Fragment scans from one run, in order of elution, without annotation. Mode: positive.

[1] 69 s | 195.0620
77.038 41
79.054 6
81.033 9
81.069 8
91.054 48
93.069 37
103.053 31
105.040 5
105.069 6
107.052 6
121.065 100
122.068 7
134.036 6
149.060 24

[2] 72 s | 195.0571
77.038 36
79.052 15
81.036 5
81.069 13
91.054 40
92.058 5
93.071 29
94.072 5
103.054 28
105.044 5
121.065 100
122.069 7
131.059 4
149.059 20

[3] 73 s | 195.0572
77.038 49
79.052 13
81.032 11
81.071 11
91.055 42
93.070 38
95.047 5
103.054 32
105.044 6
105.076 5
121.065 100
122.070 7
131.048 6
149.059 25

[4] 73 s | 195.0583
77.038 47
79.052 13
81.031 7
81.071 7
91.054 42
92.056 5
93.070 32
95.049 5
103.056 21
105.044 4
121.065 100
122.068 6
131.048 5
149.060 21

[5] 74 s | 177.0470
77.039 100
78.042 10
79.054 37
91.054 88
92.053 10
93.070 76
95.050 16
103.056 34
104.058 11
105.043 9
105.070 26
121.063 51
131.049 36
149.061 12

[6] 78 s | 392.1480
85.029 6
105.069 4
121.066 16
149.060 100
150.062 10
159.045 4
167.070 20
177.055 63
178.062 5
179.064 4
195.065 52
196.067 8
213.075 6
311.053 4

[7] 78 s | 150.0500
65.035 5
77.038 100
78.044 13
81.033 12
81.072 5
86.991 5
91.053 79
92.060 5
93.068 17
95.049 9
103.054 30
104.054 5
105.049 9
121.065 29

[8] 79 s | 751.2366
149.058 8
163.061 4
167.072 5
177.056 12
195.065 100
196.067 16
197.073 4
213.076 84
214.079 14
215.085 4
339.110 2
357.112 4
375.127 4

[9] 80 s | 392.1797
85.027 10
121.065 13
127.045 6
145.049 6
149.060 100
150.061 12
167.069 17
177.054 81
178.059 6
179.069 12
195.066 57
196.067 10
197.078 7
213.072 9

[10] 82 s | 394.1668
85.028 11
121.062 13
133.062 11
135.083 11
149.060 61
151.070 11
167.066 14
177.056 44
178.064 10
179.070 100
180.079 13
195.065 47
197.079 24
215.091 24

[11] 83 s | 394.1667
85.030 11
133.065 10
135.077 20
149.059 31
150.062 11
151.075 14
161.063 16
177.055 25
179.071 100
180.076 11
195.066 33
196.079 8
197.079 27
215.095 29

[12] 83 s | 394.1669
85.027 15
135.077 14
149.058 23
150.063 9
151.076 13
161.060 10
167.072 6
177.055 24
178.057 6
179.070 100
180.069 11
195.069 16
197.081 33
215.092 25

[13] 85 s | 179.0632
77.038 25
79.055 91
81.070 40
90.045 18
91.055 24
94.044 10
103.054 27
105.069 100
118.041 9
133.064 47
135.082 12
161.062 35
163.035 10
179.062 14

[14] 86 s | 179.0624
77.039 28
79.054 71
81.070 23
91.053 29
95.049 12
103.056 26
105.069 100
107.044 19
118.037 14
119.050 13
133.066 23
135.085 10
146.032 14
161.059 28

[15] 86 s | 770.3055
179.069 39
180.089 5
197.080 60
198.088 10
215.092 59
216.098 13
359.137 14
377.142 21
394.169 100
395.107 9
395.186 10
396.109 6
656.988 5

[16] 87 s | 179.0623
77.038 33
79.054 55
81.069 26
91.054 30
103.053 39
105.068 100
107.050 17
118.043 13
120.058 13
125.023 12
133.065 35
135.080 14
146.034 14
161.060 49

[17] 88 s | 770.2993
85.031 8
179.069 44
197.082 69
198.099 9
215.088 91
216.091 13
341.118 8
359.139 14
377.150 16
378.157 8
394.168 100
395.173 17
396.122 9
404.126 7

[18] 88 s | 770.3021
145.052 5
179.069 29
180.082 3
197.081 44
198.082 8
215.092 63
216.093 13
297.073 3
341.129 3
359.130 8
377.147 12
394.171 100
395.170 12
396.113 8

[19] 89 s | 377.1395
81.068 10
109.069 12
133.065 6
135.079 12
137.059 11
151.073 33
153.051 14
161.059 24
169.084 6
179.071 100
180.072 10
197.079 50
215.090 83
216.135 7

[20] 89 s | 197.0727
65.037 13
77.039 11
79.052 27
81.070 100
93.069 13
103.050 12
105.070 63
107.048 13
109.064 22
111.044 12
133.064 32
135.080 34
146.035 13
179.070 16

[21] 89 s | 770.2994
145.056 7
179.070 46
197.083 65
198.090 10
215.089 93
216.096 15
232.117 6
359.129 12
360.136 7
377.143 9
378.162 5
394.171 100
395.176 21
396.131 7

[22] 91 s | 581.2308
144.091 3
146.062 3
155.098 3
179.075 3
188.070 71
189.071 10
205.097 100
206.103 20
215.088 4
298.081 3

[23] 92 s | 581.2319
132.078 3
146.061 4
179.083 4
188.072 56
189.073 13
197.073 4
205.097 100
206.098 15
295.115 3
298.089 3

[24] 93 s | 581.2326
146.070 3
179.070 3
188.070 65
189.075 12
205.096 100
205.226 2
206.100 9

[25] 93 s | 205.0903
91.057 11
117.065 14
118.065 93
119.066 12
130.070 14
132.082 29
142.062 14
143.073 22
144.082 48
146.060 100
147.062 7
159.091 9
170.063 13
188.068 13

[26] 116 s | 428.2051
85.030 15
87.044 15
99.081 16
109.091 5
115.042 18
117.090 100
117.159 7
118.097 8
133.048 28
134.055 6
150.074 5
209.006 5

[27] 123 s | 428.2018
69.029 5
73.034 5
85.028 8
87.044 6
97.029 10
97.050 12
99.083 20
100.077 7
115.038 18
117.091 100
118.091 10
133.046 35
163.066 9
277.092 5

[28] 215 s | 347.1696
73.050 4
81.068 26
82.073 3
85.025 8
95.094 5
121.101 14
131.084 4
139.113 9
149.091 5
167.108 12
185.116 100
186.088 3
186.123 6
232.141 4

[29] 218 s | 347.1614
81.069 16
85.026 5
93.071 4
95.085 3
110.039 2
121.104 12
123.119 3
139.110 12
149.095 3
165.091 2
167.106 9
185.117 100
186.122 8
187.116 3

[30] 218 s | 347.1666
81.068 14
95.082 4
109.101 4
121.101 13
123.114 7
139.111 11
167.107 8
181.063 3
185.115 100
186.120 6

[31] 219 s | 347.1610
81.069 12
121.099 20
122.111 4
123.119 3
127.042 3
128.060 3
137.101 4
139.114 12
149.097 3
167.109 11
185.117 100
186.120 11

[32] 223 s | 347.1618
79.055 2
81.069 18
85.029 6
93.072 3
95.083 3
97.030 2
109.100 4
121.102 15
139.111 8
149.097 2
167.109 7
185.117 100
186.124 13

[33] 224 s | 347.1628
81.069 26
82.079 3
83.042 3
85.031 4
95.089 4
109.102 4
121.100 8
123.117 3
139.110 15
145.049 3
167.106 12
185.117 100
186.119 13
187.119 3

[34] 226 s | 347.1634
79.056 3
81.069 18
82.069 2
85.029 4
93.067 2
95.084 6
121.104 9
123.118 3
125.058 5
139.110 9
167.106 12
185.118 100
185.190 3
186.119 11

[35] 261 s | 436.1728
81.035 8
81.069 14
95.103 6
109.063 7
133.060 7
145.043 11
151.076 29
161.057 9
162.079 6
179.071 100
197.080 57
198.083 6
221.085 8
239.090 7

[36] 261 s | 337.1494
81.084 7
95.085 14
132.081 8
144.076 8
145.027 16
146.062 40
150.091 100
161.131 8
163.039 75
163.120 7
164.044 11
188.070 60
231.149 7
301.274 7

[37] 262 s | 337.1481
93.078 8
95.087 10
109.102 11
115.053 8
144.079 20
145.028 8
146.059 37
147.056 10
150.090 100
151.092 13
163.038 57
164.044 8
188.071 67
189.079 9

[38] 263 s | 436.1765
85.030 6
109.065 11
133.064 8
135.082 4
151.078 21
161.058 16
169.101 4
179.070 100
180.073 15
197.080 52
203.187 5
221.078 6
239.094 6
322.818 4

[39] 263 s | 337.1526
95.085 9
117.035 7
132.079 19
135.043 9
144.080 15
145.027 7
146.059 50
147.064 9
150.090 100
151.096 10
163.039 56
170.058 12
188.071 65
189.075 12

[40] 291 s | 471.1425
71.049 37
85.028 36
97.029 4
125.129 4
129.055 13
130.057 3
147.069 10
163.038 100
164.039 15
165.053 5
236.193 4
277.132 4
325.092 16
326.103 4

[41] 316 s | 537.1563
163.039 100
164.040 8
177.054 7
180.071 2
181.052 11
195.064 3
217.048 2
307.082 8
308.109 2
325.088 12
326.091 4
355.083 2

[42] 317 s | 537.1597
135.044 2
163.038 100
164.045 10
177.053 10
181.047 3
195.061 3
307.083 7
325.102 11

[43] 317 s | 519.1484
163.039 100
164.040 13
175.028 6
175.087 7
177.055 22
181.055 6
191.137 6
293.071 7
307.084 10
319.271 6
325.088 16
339.085 14
483.333 6

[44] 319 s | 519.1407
125.090 7
163.038 100
164.041 7
168.139 6
177.056 24
181.054 11
205.191 7
253.167 6
285.127 8
307.081 8
309.113 9
325.095 10
326.096 10
367.231 6

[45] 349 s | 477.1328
145.025 3
149.099 3
153.053 12
163.039 100
164.043 8
181.052 3
189.047 3
210.158 3
308.106 3
325.094 18
326.086 4

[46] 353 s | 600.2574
116.098 6
207.054 5
249.113 100
250.111 16
250.147 14
267.120 20
355.092 6
355.153 5
405.196 10
443.166 7
489.153 5

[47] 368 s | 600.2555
167.095 4
249.111 100
250.112 18
265.153 6
267.123 11
268.134 3
565.287 3

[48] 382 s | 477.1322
97.027 4
107.048 3
117.033 2
127.040 3
137.061 4
145.027 3
153.050 3
163.039 100
164.043 17
181.054 5
307.087 4
325.094 13
326.107 2
459.115 3

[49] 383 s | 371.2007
107.089 18
109.102 10
121.101 13
133.101 97
134.107 8
135.078 24
135.117 11
137.096 100
138.099 12
149.133 21
151.110 11
173.134 8
191.143 58
209.152 10

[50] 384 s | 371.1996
95.084 11
107.084 19
109.099 10
133.100 92
134.104 9
135.080 14
135.111 10
137.096 100
149.129 19
151.109 12
173.132 10
191.143 31
209.155 8
211.166 7

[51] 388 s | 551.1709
145.028 3
177.055 100
178.057 10
195.071 3
321.096 6
339.107 12

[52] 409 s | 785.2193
163.038 16
217.050 4
281.088 5
291.086 63
292.088 9
293.086 4
309.096 100
310.109 8
471.129 5
771.373 4

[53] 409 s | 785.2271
163.037 11
274.068 3
291.088 62
292.083 8
292.128 4
309.098 100
309.211 8
310.096 13
310.162 5
325.176 4
402.177 4

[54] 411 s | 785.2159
163.038 14
277.216 4
291.087 51
292.093 7
309.097 100
310.100 16
311.094 3
338.224 4
403.871 4

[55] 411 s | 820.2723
163.042 13
241.167 5
291.088 53
292.098 11
309.097 100
310.095 15
325.095 5
327.118 4

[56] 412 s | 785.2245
161.120 3
163.038 10
197.149 3
291.083 51
292.095 5
309.095 100
310.104 20
311.123 3
325.080 5
349.198 3
367.217 3

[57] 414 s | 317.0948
69.067 10
93.074 9
95.084 13
117.032 12
119.084 18
131.084 10
135.114 10
145.026 25
147.117 15
161.131 10
167.033 100
168.033 11
177.055 59
193.051 10

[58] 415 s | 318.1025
93.068 11
107.081 9
119.082 14
121.102 7
135.116 9
145.029 26
147.124 7
159.117 8
161.125 9
167.033 100
168.035 11
177.056 49
193.046 9
199.145 8

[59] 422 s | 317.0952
81.068 10
93.068 6
95.081 8
105.071 6
109.102 8
117.030 9
145.028 42
161.141 6
167.035 100
168.037 17
177.056 53
178.060 12
193.052 8
317.095 20

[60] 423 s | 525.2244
93.071 43
107.085 17
119.085 16
121.103 100
122.102 24
145.046 18
149.097 89
167.109 44
177.057 21
179.071 30
195.064 13
197.079 29
293.139 19
311.150 36

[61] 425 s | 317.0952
95.087 4
117.034 6
133.104 3
137.063 3
145.029 31
146.035 5
147.111 4
149.065 3
165.055 3
167.033 100
168.038 9
177.055 65
178.054 5
193.044 6

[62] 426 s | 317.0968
69.069 3
117.034 5
119.087 3
121.100 3
145.027 33
146.029 3
149.057 4
153.057 4
167.035 100
168.038 9
177.055 64
178.060 7
193.047 9
199.157 3

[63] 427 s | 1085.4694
167.102 9
311.145 32
312.154 7
329.157 15
489.211 8
507.217 74
508.217 19
523.223 8
525.233 100
525.357 8
526.231 34
527.231 6
543.234 25
544.225 9

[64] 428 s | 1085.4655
311.151 28
312.152 9
329.156 15
489.215 7
507.225 53
508.222 28
509.236 6
523.235 7
523.348 6
525.234 100
526.237 21
543.239 29
543.342 6
544.254 7

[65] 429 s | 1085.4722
167.107 14
195.068 6
311.150 41
312.151 8
329.161 14
330.154 5
489.217 9
507.228 61
508.223 24
525.233 100
526.237 35
527.240 7
543.237 32
544.229 6

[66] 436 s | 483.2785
71.086 18
83.086 18
85.029 16
97.100 66
111.117 20
115.039 11
121.121 8
127.042 14
133.049 38
145.052 10
153.167 34
171.174 100
177.055 8
189.187 31

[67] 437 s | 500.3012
83.087 13
87.041 11
97.030 10
97.100 39
111.115 11
115.038 25
127.040 13
133.050 50
145.051 10
150.079 10
153.163 22
171.173 100
172.182 9
189.185 16

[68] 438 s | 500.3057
71.085 10
83.084 20
97.031 9
97.101 43
111.116 18
115.039 29
127.038 9
133.050 77
145.057 11
153.165 55
169.159 9
171.174 100
172.178 18
189.180 33

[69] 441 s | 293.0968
81.069 6
83.089 6
91.054 8
95.051 5
107.051 5
109.061 8
119.048 8
129.050 7
135.046 10
147.045 100
148.046 14

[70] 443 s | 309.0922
84.055 6
85.029 9
93.067 9
107.082 6
117.031 7
119.079 7
121.102 9
135.041 6
135.119 6
145.027 21
147.040 8
163.039 100
164.045 23
245.191 6

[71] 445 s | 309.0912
79.053 6
83.048 13
89.034 7
109.104 8
111.051 6
111.082 9
111.111 7
121.100 11
135.041 12
145.034 9
147.040 8
163.039 100
164.045 17
169.140 6

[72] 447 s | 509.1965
163.038 100
164.042 11
181.049 6
185.115 13
307.086 2
325.089 11
345.094 5
346.105 3

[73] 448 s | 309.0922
83.050 3
89.041 2
117.032 6
135.045 11
145.029 11
163.039 100
164.039 9
165.045 2

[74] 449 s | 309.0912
117.034 5
135.045 10
145.028 12
163.039 100
164.043 12

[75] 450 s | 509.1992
145.028 2
163.039 100
164.043 11
181.044 5
185.119 12
186.129 4
203.198 3
307.087 4
325.098 10
326.090 3
345.099 10
345.160 3
346.106 7
347.103 4

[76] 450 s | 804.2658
163.038 32
164.044 6
309.097 100
310.099 12
311.104 3
325.089 2
595.778 2

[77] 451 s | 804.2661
161.024 2
163.039 34
164.046 4
309.097 100
310.099 16
311.109 4
799.530 2

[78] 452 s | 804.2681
163.039 28
164.038 2
309.096 100
310.099 19
311.104 4
325.101 3
435.187 2

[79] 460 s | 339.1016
81.067 11
85.025 5
93.072 5
95.084 8
107.087 5
109.084 7
117.032 7
119.083 6
145.030 21
147.113 7
157.103 6
177.055 100
178.053 11
179.029 5

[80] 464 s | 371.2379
93.072 28
95.086 91
107.084 43
109.065 24
109.100 27
111.078 26
121.101 29
133.100 50
149.131 33
173.133 38
205.119 26
299.200 100
317.209 99
335.220 37

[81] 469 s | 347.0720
57.022 5
98.109 5
135.085 5
141.068 6
177.127 5
253.131 5
258.034 8
274.152 5
286.054 10
286.088 12
314.034 18
315.034 5
332.048 33
347.076 100

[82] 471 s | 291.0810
89.038 5
111.044 8
117.034 5
123.048 4
135.043 16
145.026 21
147.036 9
153.018 12
163.038 100
164.041 14

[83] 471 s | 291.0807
83.054 8
85.026 4
89.036 8
93.073 4
111.065 4
117.032 4
123.044 4
135.044 19
145.028 22
147.042 4
153.022 10
163.039 100
164.044 11
217.162 4

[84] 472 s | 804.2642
163.043 8
262.016 2
291.087 31
292.088 6
309.095 100
309.203 4
310.099 16
311.099 3
700.108 2

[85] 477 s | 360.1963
107.086 8
109.100 14
149.070 8
149.132 13
161.095 24
177.133 9
191.145 16
195.133 19
201.125 13
219.138 33
237.149 100
238.154 9
265.143 28
316.758 8

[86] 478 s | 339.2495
81.069 29
95.085 48
107.086 30
109.100 36
121.101 45
123.118 29
133.102 41
145.103 29
147.117 50
159.115 31
161.129 27
201.162 29
285.218 54
303.231 100

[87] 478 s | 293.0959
65.035 4
81.077 4
83.048 6
91.052 7
107.064 3
119.050 22
147.044 100
147.105 4
148.046 12
163.041 8
169.115 4

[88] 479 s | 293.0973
91.053 12
105.068 2
111.043 3
119.048 22
120.060 3
147.043 100
148.050 12
163.042 6
265.102 3

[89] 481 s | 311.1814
89.035 10
107.082 4
117.036 11
119.083 6
121.123 5
135.042 5
136.048 4
145.028 10
149.095 5
157.109 5
163.038 100
164.040 27
165.048 5
215.141 5

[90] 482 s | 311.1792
99.062 6
107.083 6
111.043 8
119.086 11
135.041 12
145.028 15
145.098 12
146.032 6
163.040 100
164.042 28
165.042 6
171.116 9
187.146 6
215.141 5

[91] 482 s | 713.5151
243.149 4
257.245 3
299.196 6
303.237 19
304.233 6
319.226 6
320.227 3
321.241 100
322.244 31
337.233 6
339.253 31
340.264 15
357.261 4
499.385 3

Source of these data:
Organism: Eremophila fraseri
MS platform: micrOTOF-Q II
Sample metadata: material: leaf extract; phylogenetic clade: h11; setting: eremean
Project: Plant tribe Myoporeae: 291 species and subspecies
